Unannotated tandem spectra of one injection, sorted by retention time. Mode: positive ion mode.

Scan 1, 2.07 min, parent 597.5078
528.500, int 100 | 519.491, int 22 | 529.003, int 22 | 537.503, int 14 | 565.969, int 12 | 529.506, int 11 | 136.974, int 11 | 459.033, int 9 | 355.024, int 9 | 154.988, int 8 | 172.998, int 8 | 451.500, int 7 | 460.038, int 6 | 247.938, int 6 | 566.948, int 6 | 395.488, int 5 | 498.496, int 5 | 315.036, int 5 | 373.022, int 5 | 247.917, int 5 | 442.486, int 4 | 415.042, int 4

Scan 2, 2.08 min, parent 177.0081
95.010, int 100 | 104.014, int 67 | 96.006, int 39 | 86.002, int 30 | 116.006, int 22 | 105.012, int 21 | 86.996, int 18 | 117.005, int 15 | 125.011, int 13 | 91.055, int 11 | 147.004, int 11 | 118.001, int 11 | 97.005, int 10 | 126.009, int 10 | 108.996, int 9 | 106.012, int 9 | 87.997, int 5 | 174.986, int 5 | 107.996, int 5 | 146.005, int 4 | 98.000, int 4 | 76.997, int 3

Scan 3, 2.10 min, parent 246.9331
159.008, int 100 | 186.928, int 65 | 171.905, int 65 | 187.002, int 63 | 143.013, int 45 | 143.983, int 37 | 153.895, int 29 | 189.915, int 25 | 168.920, int 20 | 140.997, int 17 | 90.905, int 15 | 168.993, int 13 | 108.913, int 7 | 126.926, int 7 | 204.941, int 7 | 125.000, int 6 | 109.979, int 6 | 99.004, int 6 | 161.993, int 5 | 190.917, int 4 | 172.903, int 3 | 161.002, int 3

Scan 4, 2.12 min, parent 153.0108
97.007, int 100 | 140.979, int 34 | 123.008, int 21 | 78.996, int 20 | 141.017, int 16 | 104.996, int 13 | 108.989, int 13 | 118.017, int 13 | 132.012, int 10 | 101.014, int 10 | 110.017, int 8 | 124.988, int 8 | 115.018, int 8 | 88.992, int 8 | 141.988, int 7 | 79.020, int 7 | 122.970, int 6 | 120.017, int 4 | 76.998, int 4 | 92.010, int 3 | 73.992, int 3 | 74.928, int 3

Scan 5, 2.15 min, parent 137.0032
95.009, int 100 | 104.015, int 84 | 95.999, int 79 | 86.992, int 50 | 86.003, int 20 | 77.986, int 16 | 116.005, int 12 | 87.996, int 11 | 80.012, int 8 | 97.005, int 6 | 95.134, int 5 | 105.004, int 5 | 107.003, int 4 | 100.996, int 4 | 125.018, int 4 | 96.980, int 4 | 78.014, int 3 | 116.993, int 3 | 70.980, int 3 | 88.042, int 3 | 86.949, int 3 | 87.070, int 3

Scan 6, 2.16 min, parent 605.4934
545.490, int 100 | 170.958, int 91 | 152.948, int 45 | 545.989, int 35 | 188.968, int 31 | 155.935, int 17 | 546.489, int 14 | 565.969, int 13 | 575.492, int 11 | 536.486, int 11 | 173.946, int 10 | 566.474, int 10 | 247.932, int 9 | 453.955, int 7 | 245.935, int 7 | 431.957, int 7 | 137.923, int 7 | 172.955, int 6 | 168.966, int 6 | 185.951, int 6 | 265.945, int 5 | 339.947, int 5

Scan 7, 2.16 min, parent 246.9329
159.008, int 100 | 187.003, int 46 | 143.013, int 44 | 186.928, int 44 | 171.904, int 29 | 143.985, int 25 | 168.991, int 18 | 153.894, int 16 | 168.918, int 12 | 189.919, int 11 | 140.996, int 10 | 125.003, int 8 | 126.922, int 6 | 108.917, int 5 | 127.987, int 4 | 161.993, int 4 | 90.903, int 4 | 173.902, int 3 | 92.902, int 3 | 138.980, int 3 | 97.008, int 3 | 109.975, int 3

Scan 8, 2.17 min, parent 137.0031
95.999, int 100 | 95.009, int 88 | 86.993, int 53 | 104.014, int 41 | 116.007, int 16 | 97.006, int 14 | 77.987, int 10 | 86.002, int 8 | 125.012, int 5 | 87.929, int 4 | 76.998, int 4 | 70.982, int 3 | 100.990, int 3 | 94.862, int 3 | 109.008, int 3 | 103.989, int 3 | 134.979, int 3 | 102.952, int 3 | 77.955, int 2 | 105.007, int 2 | 108.012, int 2 | 88.914, int 2

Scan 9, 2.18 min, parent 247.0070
159.008, int 100 | 186.930, int 91 | 187.002, int 90 | 143.013, int 57 | 171.904, int 50 | 168.992, int 33 | 143.983, int 29 | 189.913, int 26 | 153.894, int 25 | 168.918, int 21 | 108.914, int 9 | 125.972, int 9 | 90.903, int 8 | 127.991, int 8 | 140.996, int 7 | 126.925, int 7 | 173.903, int 5 | 187.928, int 5 | 172.902, int 5 | 141.013, int 5 | 162.000, int 5 | 78.996, int 4

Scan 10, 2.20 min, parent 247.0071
159.007, int 100 | 186.929, int 86 | 187.003, int 70 | 171.906, int 53 | 143.984, int 37 | 143.014, int 34 | 153.895, int 33 | 168.918, int 27 | 189.917, int 25 | 140.998, int 22 | 168.993, int 21 | 90.902, int 14 | 204.941, int 14 | 125.000, int 10 | 157.011, int 6 | 146.919, int 5 | 126.926, int 4 | 108.914, int 4 | 182.020, int 4 | 153.974, int 3 | 125.973, int 3 | 169.999, int 3

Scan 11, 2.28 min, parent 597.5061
528.498, int 100 | 519.496, int 17 | 528.995, int 12 | 565.965, int 12 | 537.512, int 11 | 95.011, int 10 | 395.484, int 9 | 545.953, int 6 | 451.490, int 6 | 154.985, int 6 | 170.957, int 6 | 507.500, int 6 | 545.487, int 5 | 507.992, int 5 | 538.004, int 5 | 250.912, int 4 | 529.488, int 4 | 152.946, int 4 | 453.947, int 3 | 498.993, int 3 | 280.921, int 3 | 386.476, int 3

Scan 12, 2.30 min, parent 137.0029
95.010, int 100 | 95.999, int 89 | 86.993, int 49 | 104.015, int 49 | 77.988, int 15 | 105.007, int 11 | 97.001, int 9 | 125.009, int 6 | 116.002, int 6 | 108.014, int 6 | 86.002, int 5 | 109.984, int 4 | 100.985, int 3 | 100.001, int 3 | 86.964, int 3 | 116.991, int 3 | 87.992, int 2 | 94.970, int 2 | 72.936, int 2 | 90.986, int 2 | 94.001, int 2 | 88.035, int 2

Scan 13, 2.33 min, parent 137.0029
95.009, int 100 | 95.999, int 80 | 104.015, int 77 | 86.992, int 54 | 77.987, int 24 | 86.002, int 21 | 125.010, int 12 | 100.991, int 8 | 116.007, int 8 | 87.929, int 8 | 97.000, int 6 | 102.970, int 5 | 105.002, int 4 | 79.024, int 4 | 111.002, int 4 | 107.991, int 3 | 120.006, int 3 | 102.953, int 3 | 109.989, int 2 | 108.015, int 2 | 87.998, int 2 | 78.995, int 2

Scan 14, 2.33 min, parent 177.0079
95.009, int 100 | 104.014, int 71 | 96.004, int 48 | 86.003, int 33 | 116.006, int 20 | 105.013, int 19 | 97.003, int 16 | 125.013, int 15 | 117.004, int 14 | 118.001, int 11 | 86.999, int 10 | 147.006, int 10 | 126.010, int 10 | 87.996, int 6 | 108.996, int 6 | 91.053, int 5 | 146.008, int 5 | 118.995, int 4 | 174.985, int 3 | 95.079, int 2 | 76.998, int 2 | 140.005, int 2

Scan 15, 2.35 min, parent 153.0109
97.008, int 100 | 140.981, int 36 | 141.018, int 31 | 78.996, int 22 | 101.013, int 13 | 141.989, int 13 | 122.971, int 12 | 79.020, int 12 | 123.009, int 12 | 110.019, int 8 | 118.016, int 8 | 90.979, int 7 | 115.020, int 7 | 72.940, int 6 | 139.000, int 5 | 132.014, int 4 | 74.930, int 4 | 127.003, int 4 | 72.912, int 3 | 108.993, int 3 | 124.984, int 3 | 100.985, int 3

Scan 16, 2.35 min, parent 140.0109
97.007, int 100 | 99.004, int 66 | 80.993, int 20 | 110.010, int 20 | 78.995, int 15 | 117.013, int 10 | 124.965, int 9 | 109.923, int 8 | 88.989, int 7 | 132.005, int 7 | 129.014, int 6 | 104.996, int 5 | 126.961, int 5 | 90.979, int 5 | 98.061, int 4 | 125.970, int 4 | 81.015, int 4 | 106.963, int 4 | 124.999, int 3 | 109.967, int 3 | 103.028, int 2

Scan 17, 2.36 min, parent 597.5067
528.500, int 100 | 529.002, int 33 | 537.501, int 32 | 172.996, int 20 | 519.497, int 19 | 507.504, int 19 | 154.987, int 16 | 565.965, int 14 | 545.962, int 12 | 247.934, int 12 | 451.493, int 11 | 170.955, int 9 | 538.009, int 8 | 498.497, int 8 | 136.978, int 8 | 529.500, int 7 | 519.990, int 6 | 321.928, int 6 | 498.987, int 5 | 138.955, int 5 | 342.909, int 5 | 339.935, int 5

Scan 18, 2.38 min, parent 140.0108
97.008, int 100 | 99.003, int 89 | 78.996, int 35 | 124.965, int 27 | 117.016, int 20 | 76.964, int 18 | 79.021, int 17 | 88.991, int 12 | 80.993, int 11 | 137.011, int 10 | 89.989, int 10 | 126.998, int 9 | 125.970, int 9 | 109.011, int 7 | 101.989, int 7 | 122.025, int 7 | 94.977, int 6 | 125.006, int 6 | 118.993, int 6 | 133.000, int 6 | 92.975, int 6 | 127.954, int 6

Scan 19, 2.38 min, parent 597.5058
528.499, int 100 | 519.493, int 16 | 528.999, int 14 | 537.505, int 14 | 154.985, int 9 | 172.999, int 7 | 520.000, int 5 | 136.975, int 5 | 507.501, int 5 | 451.495, int 5 | 545.492, int 5 | 565.997, int 4 | 498.496, int 4 | 247.930, int 4 | 404.494, int 4 | 539.004, int 4 | 529.506, int 3 | 472.488, int 3 | 451.959, int 3 | 463.515, int 3 | 165.939, int 3 | 528.437, int 3

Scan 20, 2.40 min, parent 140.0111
97.007, int 100 | 99.002, int 36 | 124.966, int 23 | 117.014, int 17 | 78.995, int 12 | 115.021, int 11 | 95.999, int 10 | 90.987, int 9 | 110.014, int 8 | 80.994, int 8 | 88.991, int 8 | 116.981, int 7 | 126.996, int 7 | 125.010, int 6 | 106.985, int 5 | 133.000, int 5 | 119.015, int 5 | 107.945, int 5 | 79.023, int 5 | 81.016, int 5 | 98.007, int 4 | 109.002, int 4

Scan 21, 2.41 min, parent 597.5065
528.496, int 100 | 519.491, int 28 | 537.503, int 22 | 528.996, int 16 | 451.491, int 15 | 154.988, int 13 | 498.504, int 13 | 565.964, int 12 | 95.009, int 9 | 172.997, int 9 | 170.959, int 7 | 507.499, int 7 | 442.478, int 6 | 545.492, int 5 | 136.977, int 5 | 350.977, int 5 | 453.947, int 4 | 468.175, int 4 | 367.060, int 4 | 540.008, int 4 | 159.006, int 4 | 150.970, int 3

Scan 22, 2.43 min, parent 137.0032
95.009, int 100 | 95.998, int 74 | 86.993, int 56 | 104.014, int 53 | 77.986, int 15 | 97.005, int 9 | 87.990, int 8 | 105.018, int 7 | 86.004, int 7 | 116.008, int 7 | 87.926, int 6 | 108.013, int 5 | 125.014, int 5 | 99.004, int 5 | 120.969, int 4 | 79.108, int 3 | 100.000, int 3 | 74.971, int 3 | 78.990, int 3 | 76.996, int 3 | 70.954, int 3 | 88.969, int 3

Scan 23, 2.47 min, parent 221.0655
161.003, int 100 | 145.980, int 63 | 91.055, int 28 | 144.972, int 21 | 163.991, int 16 | 191.060, int 12 | 205.984, int 11 | 130.070, int 10 | 205.013, int 9 | 143.000, int 8 | 105.070, int 8 | 213.054, int 8 | 162.985, int 7 | 143.984, int 7 | 103.052, int 6 | 164.032, int 6 | 204.048, int 6 | 147.064, int 6 | 135.046, int 6 | 168.033, int 5 | 152.988, int 5 | 162.968, int 4

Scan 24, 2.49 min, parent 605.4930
170.958, int 100 | 545.485, int 82 | 152.948, int 38 | 188.968, int 17 | 545.979, int 16 | 173.945, int 8 | 494.684, int 8 | 168.961, int 7 | 172.954, int 7 | 453.948, int 7 | 155.935, int 6 | 137.926, int 6 | 154.948, int 6 | 95.010, int 6 | 247.930, int 5 | 489.482, int 5 | 110.028, int 5 | 565.963, int 5 | 566.956, int 4 | 300.173, int 4 | 254.968, int 4 | 536.493, int 4

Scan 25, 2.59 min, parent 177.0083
95.010, int 100 | 104.014, int 70 | 96.007, int 45 | 125.011, int 26 | 86.004, int 24 | 116.006, int 20 | 117.004, int 18 | 118.001, int 17 | 97.002, int 15 | 105.012, int 14 | 86.996, int 10 | 126.011, int 9 | 146.006, int 6 | 87.995, int 6 | 147.006, int 6 | 106.011, int 5 | 107.996, int 5 | 99.005, int 4 | 118.995, int 4 | 139.000, int 4 | 106.999, int 4 | 109.989, int 4

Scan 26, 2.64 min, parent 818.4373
289.141, int 100 | 307.152, int 71 | 552.289, int 27 | 419.212, int 25 | 552.792, int 21 | 561.288, int 18 | 428.720, int 17 | 287.126, int 17 | 553.290, int 16 | 561.794, int 16 | 428.215, int 12 | 290.143, int 12 | 419.711, int 11 | 555.298, int 10 | 249.145, int 9 | 341.130, int 8 | 551.782, int 7 | 305.136, int 7 | 307.111, int 7 | 551.274, int 7 | 410.208, int 7 | 560.288, int 5

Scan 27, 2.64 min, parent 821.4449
289.142, int 100 | 307.150, int 46 | 555.296, int 23 | 290.148, int 21 | 308.155, int 8 | 291.147, int 5 | 225.117, int 4 | 558.269, int 3 | 432.105, int 3 | 121.102, int 3 | 185.132, int 3 | 308.108, int 3 | 550.788, int 3 | 309.152, int 3 | 267.152, int 3 | 268.177, int 3 | 417.156, int 2 | 508.662, int 2 | 421.733, int 2 | 399.022, int 2 | 289.080, int 2 | 345.103, int 2

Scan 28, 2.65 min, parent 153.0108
97.007, int 100 | 140.979, int 78 | 141.016, int 48 | 123.010, int 44 | 118.016, int 29 | 104.996, int 27 | 132.016, int 23 | 79.020, int 22 | 78.995, int 21 | 79.008, int 17 | 110.021, int 14 | 74.933, int 12 | 109.014, int 11 | 115.017, int 11 | 91.990, int 10 | 90.952, int 10 | 122.969, int 9 | 150.964, int 9 | 141.987, int 9 | 144.962, int 9 | 101.095, int 8 | 142.995, int 8

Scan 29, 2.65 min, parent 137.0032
95.009, int 100 | 95.999, int 95 | 86.993, int 73 | 104.014, int 60 | 86.004, int 29 | 77.986, int 20 | 97.002, int 13 | 116.008, int 11 | 87.991, int 8 | 69.998, int 6 | 108.998, int 6 | 87.928, int 5 | 74.011, int 5 | 77.003, int 4 | 99.010, int 4 | 78.984, int 4 | 117.987, int 3 | 71.010, int 3 | 98.917, int 3 | 79.022, int 3 | 95.923, int 3 | 102.952, int 3

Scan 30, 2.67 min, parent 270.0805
104.017, int 100 | 79.020, int 67 | 105.073, int 49 | 231.072, int 30 | 229.061, int 26 | 237.046, int 22 | 146.942, int 22 | 99.047, int 21 | 217.040, int 20 | 152.992, int 19 | 211.051, int 19 | 114.015, int 19 | 213.068, int 19 | 214.055, int 18 | 116.010, int 18 | 87.962, int 18 | 261.112, int 18 | 233.950, int 17 | 261.009, int 17 | 145.101, int 17 | 187.110, int 17 | 108.991, int 15

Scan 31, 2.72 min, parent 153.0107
97.009, int 100 | 141.016, int 43 | 140.979, int 35 | 78.998, int 33 | 79.022, int 30 | 110.020, int 28 | 101.012, int 23 | 123.012, int 15 | 74.935, int 14 | 90.946, int 12 | 118.132, int 11 | 110.137, int 9 | 122.970, int 9 | 100.954, int 8 | 116.997, int 7 | 98.009, int 6 | 87.907, int 5 | 139.001, int 5 | 93.056, int 5 | 80.021, int 5 | 141.991, int 5 | 108.993, int 3

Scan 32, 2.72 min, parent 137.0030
95.010, int 100 | 95.999, int 70 | 104.015, int 69 | 86.993, int 40 | 77.986, int 21 | 86.004, int 20 | 125.013, int 12 | 108.009, int 10 | 96.999, int 8 | 116.008, int 7 | 87.995, int 5 | 87.928, int 3 | 96.115, int 3 | 74.012, int 3 | 113.018, int 3 | 79.014, int 3 | 92.989, int 3 | 104.986, int 2 | 106.008, int 2 | 86.939, int 2 | 100.988, int 2 | 78.011, int 2

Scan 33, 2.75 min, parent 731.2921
653.282, int 100 | 653.783, int 53 | 654.284, int 25 | 279.039, int 20 | 453.089, int 14 | 525.113, int 12 | 344.083, int 12 | 201.009, int 12 | 507.105, int 11 | 237.032, int 11 | 363.061, int 11 | 705.178, int 9 | 254.057, int 8 | 203.182, int 8 | 280.039, int 8 | 261.026, int 7 | 73.025, int 7 | 219.021, int 6 | 381.071, int 6 | 654.791, int 6 | 441.334, int 6 | 441.103, int 6

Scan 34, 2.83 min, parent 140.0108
97.007, int 100 | 99.003, int 41 | 124.963, int 16 | 106.009, int 13 | 110.010, int 12 | 117.013, int 11 | 92.984, int 11 | 105.012, int 9 | 129.969, int 9 | 93.971, int 8 | 120.026, int 8 | 79.020, int 8 | 119.019, int 7 | 88.001, int 7 | 127.948, int 7 | 78.956, int 7 | 125.001, int 6 | 101.002, int 6 | 125.979, int 6 | 115.014, int 6 | 100.011, int 4 | 110.986, int 4

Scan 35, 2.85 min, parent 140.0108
99.004, int 100 | 97.006, int 89 | 124.965, int 40 | 78.996, int 38 | 117.017, int 31 | 119.015, int 20 | 80.991, int 17 | 132.000, int 16 | 90.989, int 16 | 137.023, int 16 | 122.967, int 15 | 81.009, int 14 | 118.997, int 14 | 132.989, int 12 | 78.959, int 12 | 101.995, int 12 | 111.010, int 11 | 107.999, int 11 | 93.976, int 11 | 125.975, int 11 | 98.899, int 10 | 127.991, int 10

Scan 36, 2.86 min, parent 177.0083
95.010, int 100 | 104.015, int 58 | 96.006, int 38 | 116.006, int 27 | 86.003, int 21 | 86.994, int 19 | 125.011, int 18 | 105.013, int 13 | 97.005, int 12 | 87.998, int 10 | 126.009, int 10 | 118.001, int 9 | 117.005, int 8 | 108.994, int 6 | 91.054, int 5 | 147.006, int 5 | 146.004, int 4 | 76.998, int 4 | 127.004, int 3 | 100.079, int 2 | 155.015, int 2 | 113.018, int 2

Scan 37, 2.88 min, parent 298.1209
193.077, int 100 | 211.087, int 47 | 239.082, int 25 | 192.069, int 21 | 169.077, int 15 | 166.067, int 11 | 194.076, int 11 | 185.072, int 10 | 238.098, int 7 | 184.077, int 6 | 156.082, int 6 | 212.089, int 5 | 183.090, int 5 | 167.070, int 4 | 193.042, int 4 | 170.079, int 3 | 221.071, int 3 | 139.054, int 3 | 161.002, int 3 | 253.097, int 2 | 182.087, int 2 | 184.050, int 1

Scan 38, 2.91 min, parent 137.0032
96.000, int 100 | 95.009, int 74 | 86.992, int 71 | 104.015, int 65 | 77.988, int 38 | 86.003, int 24 | 116.006, int 22 | 87.994, int 12 | 108.015, int 8 | 105.002, int 7 | 125.007, int 6 | 97.005, int 6 | 116.995, int 6 | 99.007, int 5 | 78.998, int 4 | 92.989, int 4 | 120.964, int 4 | 108.108, int 3 | 110.006, int 3 | 82.974, int 3 | 71.007, int 3 | 105.940, int 3

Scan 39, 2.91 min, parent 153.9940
97.008, int 100 | 79.019, int 36 | 124.006, int 23 | 102.011, int 18 | 110.021, int 18 | 133.016, int 16 | 126.994, int 14 | 88.970, int 14 | 113.966, int 13 | 141.014, int 12 | 126.969, int 12 | 108.993, int 12 | 104.997, int 11 | 140.966, int 9 | 150.958, int 8 | 134.920, int 8 | 108.915, int 6

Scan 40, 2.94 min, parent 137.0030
95.010, int 100 | 95.999, int 73 | 86.993, int 52 | 104.015, int 51 | 86.003, int 22 | 77.988, int 16 | 116.006, int 13 | 97.006, int 12 | 125.012, int 9 | 99.006, int 7 | 87.991, int 5 | 105.010, int 5 | 100.000, int 4 | 108.013, int 4 | 76.999, int 4 | 120.963, int 4 | 79.018, int 4 | 88.996, int 4 | 104.981, int 3 | 116.993, int 3 | 97.998, int 3 | 85.906, int 2

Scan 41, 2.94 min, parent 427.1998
329.138, int 100 | 151.039, int 96 | 123.046, int 60 | 165.055, int 58 | 211.062, int 56 | 193.051, int 50 | 179.035, int 49 | 427.204, int 47 | 137.061, int 43 | 149.023, int 42 | 361.165, int 42 | 331.156, int 40 | 217.088, int 39 | 301.147, int 38 | 167.034, int 37 | 149.059, int 36 | 197.048, int 36 | 409.185, int 36 | 109.101, int 35 | 341.141, int 34 | 391.183, int 33 | 283.132, int 33

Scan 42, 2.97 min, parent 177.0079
95.009, int 100 | 104.015, int 68 | 86.003, int 23 | 96.006, int 22 | 117.004, int 18 | 116.007, int 16 | 86.995, int 15 | 125.011, int 15 | 97.004, int 14 | 105.011, int 13 | 147.007, int 11 | 118.001, int 8 | 87.998, int 7 | 76.997, int 7 | 146.009, int 6 | 106.010, int 5 | 126.009, int 5 | 108.997, int 4 | 118.992, int 4 | 127.007, int 3 | 91.053, int 3 | 107.000, int 3

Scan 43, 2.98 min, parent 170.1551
170.154, int 100 | 101.994, int 11 | 111.001, int 10 | 102.988, int 9 | 94.986, int 8 | 78.012, int 6 | 140.019, int 6 | 98.003, int 5 | 103.028, int 5 | 91.950, int 5 | 158.024, int 5 | 113.007, int 5 | 155.042, int 5 | 80.005, int 5 | 80.944, int 4 | 109.017, int 4 | 102.038, int 4 | 157.018, int 4 | 139.018, int 3 | 100.992, int 3 | 139.987, int 3 | 99.081, int 3

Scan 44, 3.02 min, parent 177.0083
95.009, int 100 | 104.015, int 65 | 96.006, int 32 | 86.003, int 22 | 105.013, int 16 | 87.000, int 14 | 116.006, int 13 | 97.004, int 13 | 117.003, int 12 | 126.009, int 11 | 125.012, int 10 | 118.000, int 8 | 87.999, int 6 | 147.006, int 6 | 108.995, int 6 | 146.008, int 5 | 76.997, int 3 | 78.992, int 2 | 109.991, int 2 | 77.987, int 2 | 118.993, int 2 | 127.007, int 2

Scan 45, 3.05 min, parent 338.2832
338.281, int 100 | 226.155, int 36 | 166.135, int 10 | 142.085, int 9 | 125.108, int 8 | 116.071, int 8 | 215.986, int 6 | 207.065, int 5 | 123.089, int 4 | 70.064, int 4 | 100.076, int 4 | 137.973, int 4 | 217.984, int 3 | 157.099, int 3 | 84.045, int 2 | 97.079, int 2 | 173.992, int 2 | 153.131, int 2 | 321.080, int 2 | 154.130, int 2 | 227.152, int 2 | 155.979, int 2

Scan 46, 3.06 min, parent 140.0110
97.008, int 100 | 99.005, int 52 | 117.017, int 21 | 124.966, int 17 | 80.959, int 14 | 122.986, int 14 | 78.997, int 14 | 110.996, int 12 | 110.011, int 10 | 129.975, int 9 | 99.995, int 9 | 80.996, int 8 | 85.979, int 8 | 119.014, int 7 | 96.006, int 7 | 112.004, int 7 | 78.981, int 6 | 78.012, int 5 | 118.994, int 3

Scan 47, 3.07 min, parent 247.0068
159.006, int 100 | 187.002, int 73 | 186.929, int 68 | 171.905, int 41 | 143.012, int 32 | 143.983, int 31 | 90.904, int 21 | 168.920, int 21 | 168.991, int 17 | 125.002, int 16 | 153.894, int 16 | 140.999, int 16 | 189.917, int 14 | 204.939, int 9 | 126.926, int 8 | 171.977, int 6 | 108.912, int 4 | 173.901, int 4 | 87.907, int 4 | 125.976, int 4 | 124.091, int 4 | 142.982, int 3

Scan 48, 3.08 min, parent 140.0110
99.006, int 100 | 97.007, int 99 | 78.989, int 22 | 105.019, int 21 | 124.965, int 20 | 120.026, int 18 | 117.014, int 15 | 102.995, int 13 | 77.979, int 12 | 119.013, int 12 | 84.974, int 10 | 125.971, int 8 | 92.976, int 8 | 111.004, int 8 | 80.983, int 6 | 78.953, int 6 | 75.970, int 4

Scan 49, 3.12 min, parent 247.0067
159.007, int 100 | 186.929, int 97 | 187.001, int 71 | 143.012, int 62 | 171.904, int 47 | 143.982, int 35 | 168.993, int 29 | 189.915, int 28 | 168.916, int 25 | 90.903, int 18 | 140.998, int 18 | 153.893, int 16 | 204.935, int 15 | 125.001, int 11 | 126.926, int 8 | 149.058, int 6 | 161.013, int 5 | 129.068, int 5 | 188.925, int 4 | 161.998, int 4 | 87.905, int 4 | 97.007, int 4

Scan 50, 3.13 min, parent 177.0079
95.009, int 100 | 104.015, int 59 | 96.007, int 29 | 86.003, int 23 | 105.012, int 17 | 117.005, int 15 | 116.007, int 15 | 125.011, int 13 | 97.001, int 10 | 118.002, int 9 | 147.005, int 9 | 86.996, int 8 | 91.055, int 7 | 126.009, int 6 | 88.000, int 6 | 108.995, int 5 | 146.008, int 5 | 76.996, int 4 | 106.012, int 4 | 77.988, int 3 | 92.987, int 2 | 78.992, int 2

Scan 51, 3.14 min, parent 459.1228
399.116, int 100 | 152.991, int 60 | 171.001, int 52 | 134.980, int 45 | 339.112, int 24 | 400.121, int 18 | 357.123, int 16 | 313.134, int 14 | 311.117, int 13 | 381.101, int 9 | 373.137, int 7 | 312.122, int 6 | 329.128, int 5 | 340.115, int 5 | 293.104, int 5 | 417.116, int 4 | 280.030, int 4 | 277.115, int 4 | 262.137, int 4 | 219.026, int 3 | 295.125, int 3 | 381.248, int 3

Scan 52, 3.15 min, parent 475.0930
168.963, int 100 | 150.952, int 49 | 397.077, int 17 | 353.089, int 14 | 138.953, int 11 | 153.937, int 9 | 228.967, int 8 | 415.088, int 7 | 354.093, int 6 | 173.135, int 6 | 120.941, int 5 | 151.955, int 5 | 293.081, int 5 | 369.084, int 4 | 323.081, int 4 | 398.082, int 4 | 169.965, int 4 | 279.072, int 3 | 152.962, int 3 | 135.927, int 3 | 247.078, int 2 | 353.009, int 2

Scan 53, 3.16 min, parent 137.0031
95.010, int 100 | 96.000, int 95 | 104.015, int 88 | 86.992, int 66 | 86.003, int 47 | 77.989, int 26 | 116.006, int 12 | 97.001, int 10 | 87.997, int 8 | 125.011, int 8 | 108.010, int 7 | 94.989, int 6 | 101.999, int 5 | 76.996, int 4 | 118.001, int 4 | 105.009, int 4 | 91.986, int 4 | 92.052, int 4 | 78.999, int 4 | 87.975, int 3 | 80.002, int 3 | 74.008, int 3

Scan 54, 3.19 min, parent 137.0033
95.999, int 100 | 95.009, int 96 | 86.993, int 74 | 104.015, int 57 | 77.987, int 25 | 86.004, int 13 | 87.993, int 9 | 105.004, int 8 | 116.004, int 8 | 125.008, int 6 | 97.003, int 5 | 102.001, int 5 | 108.009, int 5 | 89.021, int 5 | 76.996, int 4 | 74.009, int 4 | 99.004, int 4 | 126.014, int 3 | 97.036, int 3 | 118.991, int 3 | 87.119, int 3 | 91.894, int 3

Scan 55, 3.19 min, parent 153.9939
79.020, int 100 | 118.017, int 31 | 101.014, int 18 | 78.998, int 17 | 97.007, int 16 | 110.020, int 13 | 139.002, int 11 | 140.979, int 11 | 100.944, int 10 | 70.955, int 9 | 90.935, int 9 | 141.044, int 5

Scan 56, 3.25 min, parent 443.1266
383.121, int 100 | 323.118, int 53 | 341.129, int 45 | 297.138, int 37 | 279.127, int 35 | 251.095, int 18 | 277.112, int 14 | 365.109, int 13 | 324.120, int 10 | 295.122, int 8 | 384.128, int 7 | 305.106, int 7 | 298.139, int 7 | 401.130, int 6 | 265.072, int 6 | 342.127, int 6 | 261.118, int 5 | 233.086, int 5 | 134.981, int 5 | 280.133, int 4 | 152.990, int 4 | 267.131, int 3

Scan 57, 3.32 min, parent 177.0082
95.009, int 100 | 104.015, int 47 | 96.007, int 40 | 86.003, int 32 | 116.006, int 20 | 97.002, int 18 | 105.013, int 17 | 147.006, int 17 | 117.003, int 12 | 118.001, int 12 | 125.012, int 10 | 86.992, int 10 | 87.995, int 8 | 77.988, int 7 | 108.994, int 7 | 106.010, int 4 | 126.008, int 4 | 148.004, int 3 | 97.997, int 2 | 76.998, int 2 | 107.003, int 2 | 118.992, int 2

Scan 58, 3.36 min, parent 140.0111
99.002, int 100 | 97.011, int 56 | 78.993, int 43 | 109.978, int 24 | 119.015, int 23 | 140.014, int 21 | 131.999, int 20 | 89.991, int 19 | 127.973, int 17 | 90.977, int 17 | 125.000, int 16 | 95.040, int 16 | 124.968, int 15 | 79.015, int 12 | 117.010, int 11 | 134.961, int 8

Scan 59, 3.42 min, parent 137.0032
86.992, int 100 | 96.000, int 91 | 95.008, int 71 | 104.013, int 42 | 86.006, int 24 | 99.006, int 17 | 105.010, int 13 | 77.987, int 11 | 95.071, int 9 | 126.014, int 9 | 116.007, int 7 | 87.084, int 7 | 103.980, int 7 | 117.000, int 7 | 83.017, int 6 | 88.000, int 6 | 117.994, int 6 | 87.927, int 6 | 125.011, int 6 | 102.944, int 5 | 74.973, int 4 | 96.992, int 4

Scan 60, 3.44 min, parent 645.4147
359.221, int 100 | 341.210, int 80 | 345.205, int 51 | 327.194, int 47 | 360.224, int 18 | 342.215, int 13 | 328.196, int 8 | 346.203, int 5 | 341.156, int 4 | 645.418, int 2 | 347.213, int 2 | 329.202, int 2 | 345.146, int 2 | 203.149, int 2 | 357.202, int 2 | 359.140, int 2 | 361.194, int 1 | 457.190, int 1 | 119.091, int 1 | 301.220, int 1 | 343.160, int 1 | 341.118, int 1

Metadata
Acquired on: Maxis II HD Bruker q-TOF
Run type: standard
Data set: NIH NPAC ACONN Natural Products 2179 Standards analyzed by untargeted LC-MS/MS in positive ion mode part 2
